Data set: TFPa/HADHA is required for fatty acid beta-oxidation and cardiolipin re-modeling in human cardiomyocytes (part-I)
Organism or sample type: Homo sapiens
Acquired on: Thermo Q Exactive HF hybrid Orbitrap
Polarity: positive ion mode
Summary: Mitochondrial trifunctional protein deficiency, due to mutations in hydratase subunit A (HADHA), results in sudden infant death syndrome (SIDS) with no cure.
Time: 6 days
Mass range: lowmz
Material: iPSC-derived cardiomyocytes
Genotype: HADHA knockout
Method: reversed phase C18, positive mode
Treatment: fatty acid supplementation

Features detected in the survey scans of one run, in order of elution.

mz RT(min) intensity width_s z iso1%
214.071 11.89 3.8e5 12 - -
897.825 11.89 4.9e5 3 1 72
593.587 11.89 3.9e5 4 - -
130.153 11.89 3.1e5 8 - -
962.947 11.89 2.2e5 3 - -
866.854 11.90 1.6e6 4 1 70
892.870 11.90 1.2e6 3 1 63
871.809 11.90 7.4e5 4 1 62
918.885 11.90 6.0e5 4 1 69
936.932 11.90 4.1e5 3 1 69
198.177 11.90 3.1e5 15 - -
565.556 11.90 2.8e5 4 - -
279.136 11.90 2.4e5 14 - -
950.946 11.90 1.9e5 3 - -
198.862 11.90 1.8e5 10 - -
594.590 11.91 2.6e5 3 - -
214.109 11.91 2.8e5 16 - -
944.899 11.91 2.7e5 5 1 75
750.558 11.92 3.5e5 5 - -
369.352 11.93 2.1e6 4 1 19
132.138 11.93 1.1e6 18 - -
139.123 11.93 6.1e5 25 - -
135.084 11.93 6.0e5 18 - -
752.728 11.93 2.8e5 3 1 53
664.457 11.93 1.8e5 4 - -
277.910 11.94 2.4e5 15 - -
822.827 11.97 5.2e5 3 1 62
1014.941 11.97 5.1e5 4 1 81
214.955 11.97 1.8e5 3 - -
988.926 11.97 1.3e6 3 1 60
967.865 11.97 3.5e5 3 - -
1040.956 11.97 2.2e5 3 - -
962.911 11.98 1.3e6 3 1 64
936.895 11.98 7.3e5 2 1 49
993.882 11.98 3.0e5 3 1 74
214.074 11.98 5.6e5 20 - -
135.084 11.99 6.2e5 4 - -
196.865 12.01 2.0e5 2 - -
836.843 12.03 8.5e5 3 1 64
947.918 12.03 2.4e5 2 - -
946.915 12.03 2.4e5 3 - -
214.148 12.03 2.2e5 7 - -
210.315 12.03 2.0e5 2 - -
281.843 12.03 1.8e5 3 - -
920.900 12.03 4.0e5 3 1 71
894.883 12.04 2.4e5 2 - -
283.840 12.05 2.1e5 4 - -
201.058 12.05 1.8e5 7 - -
533.443 12.06 2.0e5 4 - -
391.298 12.06 1.9e5 3 - -
196.180 12.06 1.8e5 4 - -
214.954 12.06 2.3e5 6 - -
284.278 12.06 1.9e5 2 - -
279.182 12.07 2.1e5 5 - -
850.859 12.08 6.1e5 2 1 78
1016.958 12.08 3.7e5 2 - -
214.071 12.08 2.5e5 6 - -
1066.951 12.08 2.1e5 4 1 93
200.192 12.08 1.8e5 3 - -
990.942 12.08 5.1e5 2 1 52
369.352 12.08 4.6e5 5 1 20
964.925 12.08 2.7e5 2 - -
130.154 12.09 3.4e5 19 - -
864.874 12.12 1.3e6 2 1 51
214.109 12.13 3.1e5 15 - -
663.454 12.14 3.2e5 29 - -
213.230 12.14 2.3e5 4 - -
184.986 12.14 1.8e5 2 - -
195.186 12.15 2.2e5 2 - -
217.968 12.15 2.1e5 8 - -
214.102 12.15 1.3e6 47 - -
214.074 12.15 5.4e5 23 - -
279.136 12.15 2.6e5 7 - -
210.313 12.15 2.3e5 7 - -
878.890 12.16 4.3e5 2 1 85
494.411 12.16 2.0e5 5 - -
130.153 12.17 3.9e5 13 - -
254.824 12.17 2.8e5 13 - -
243.019 12.17 2.6e5 3 - -
210.058 12.17 2.4e5 20 - -
214.032 12.18 2.6e5 2 - -
371.162 12.19 1.8e5 3 - -
892.905 12.19 8.2e5 3 1 61
371.240 12.20 2.7e5 23 - -
279.182 12.20 2.5e5 9 - -
130.167 12.20 1.9e5 4 - -
167.034 12.21 1.3e6 40 - -
130.154 12.21 2.5e5 5 - -
906.921 12.22 5.4e5 2 1 34
368.270 12.23 5.5e5 45 - -
214.070 12.25 2.3e5 4 - -
920.938 12.25 4.7e5 2 1 57
239.225 12.26 5.9e5 39 - -
214.953 12.26 2.6e5 4 - -
253.241 12.26 2.3e5 3 - -
602.517 12.26 2.2e5 10 - -
132.138 12.27 1.4e6 15 - -
419.315 12.27 3.7e5 40 - -
501.408 12.27 2.1e5 4 - -
201.058 12.27 1.9e5 2 - -
393.290 12.28 8.0e5 53 - -
338.342 12.28 5.0e5 48 - -
226.212 12.29 2.4e5 4 - -
142.996 12.29 2.3e5 3 - -
367.336 12.30 1.1e6 2 1 23
135.084 12.30 7.0e5 40 - -
151.027 12.30 3.8e5 35 - -
371.316 12.30 2.5e5 3 - -
217.967 12.30 2.2e5 11 - -
1042.987 12.30 2.1e5 2 - -
282.168 12.30 1.9e5 5 - -
210.315 12.31 2.0e5 14 - -
130.161 12.31 1.2e6 5 - -
130.153 12.31 4.4e5 11 - -
149.017 12.32 4.7e5 8 - -
1101.009 12.32 3.3e5 2 1 91
382.286 12.32 2.5e5 7 - -
218.084 12.32 3.5e5 9 - -
192.074 12.33 3.4e5 30 - -
214.149 12.33 2.2e5 7 - -
371.163 12.33 2.0e5 8 - -
1129.099 12.34 1.4e6 2 1 96
1101.068 12.34 4.6e5 2 1 62
243.211 12.34 4.2e5 2 - -
161.132 12.34 4.1e5 1 - -
1072.016 12.34 3.7e5 3 1 99
1087.049 12.34 3.5e5 2 - -
135.117 12.34 2.0e5 3 - -
304.210 12.35 4.0e5 5 - -
149.030 12.36 4.3e5 8 - -
214.029 12.36 4.6e5 7 - -
214.952 12.36 3.4e5 2 - -
213.232 12.36 3.2e5 2 - -
214.146 12.37 3.4e5 2 - -
213.229 12.37 3.0e5 3 - -
214.955 12.37 3.0e5 3 - -
279.145 12.38 5.8e5 57 - -
138.091 12.38 2.3e5 4 - -
213.191 12.39 9.4e5 41 1 9
212.197 12.39 3.5e5 8 - -
132.138 12.40 1.4e6 7 1 12
493.408 12.40 9.4e5 52 - -
153.139 12.40 3.5e5 22 - -
214.109 12.42 3.8e5 3 - -
210.058 12.42 2.3e5 6 - -
144.138 12.42 1.8e5 3 - -
219.048 12.43 7.5e5 68 1 11
130.154 12.43 3.6e5 3 - -
214.066 12.43 1.9e5 4 - -
144.175 12.44 1.3e6 63 - -
151.027 12.44 4.2e5 15 - -
210.312 12.44 2.1e5 3 - -
125.107 12.45 6.5e5 48 - -
214.074 12.45 5.5e5 22 - -
279.136 12.45 2.9e5 15 - -
217.970 12.45 1.8e5 7 - -
216.095 12.45 8.9e5 67 - -
130.164 12.45 4.8e5 17 - -
339.236 12.45 2.5e5 3 - -
214.112 12.45 1.9e5 3 - -
142.004 12.46 2.6e5 18 - -
226.212 12.46 1.8e5 18 - -
352.248 12.48 2.4e6 55 1 26
225.209 12.48 2.3e6 39 - -
338.233 12.48 1.2e6 60 - -
265.144 12.48 6.8e5 40 - -
283.275 12.48 6.3e5 53 - -
130.153 12.48 4.4e5 12 - -
243.019 12.48 3.3e5 29 - -
314.779 12.48 2.0e5 6 - -
132.138 12.49 1.4e6 3 - -
131.156 12.49 3.2e5 6 - -
315.210 12.49 3.2e5 8 - -
213.229 12.49 2.5e5 4 - -
214.956 12.49 2.3e5 3 - -
262.050 12.49 2.2e5 6 - -
217.967 12.49 1.9e5 5 - -
146.154 12.49 1.9e5 5 - -
210.314 12.49 2.3e5 10 - -
532.439 12.50 5.1e5 49 1 39
450.358 12.50 3.3e5 15 - -
342.192 12.50 2.2e5 2 - -
506.421 12.50 2.2e5 5 - -
241.222 12.50 2.1e5 3 - -
432.238 12.50 2.0e5 7 - -
315.231 12.50 2.0e5 9 - -
371.163 12.50 1.9e5 3 - -
280.154 12.52 2.2e5 2 - -
214.071 12.52 3.2e5 8 - -
227.206 12.53 6.6e5 35 - -
254.824 12.53 3.4e5 15 - -
137.071 12.53 2.1e5 8 - -
121.028 12.54 5.9e5 51 - -
214.105 12.54 5.4e5 23 - -
130.166 12.54 3.4e5 3 - -
214.112 12.54 2.0e5 3 - -
369.352 12.54 6.1e5 3 1 34
357.147 12.54 1.8e5 12 - -
464.373 12.55 7.2e5 53 - -
214.032 12.55 4.2e5 2 - -
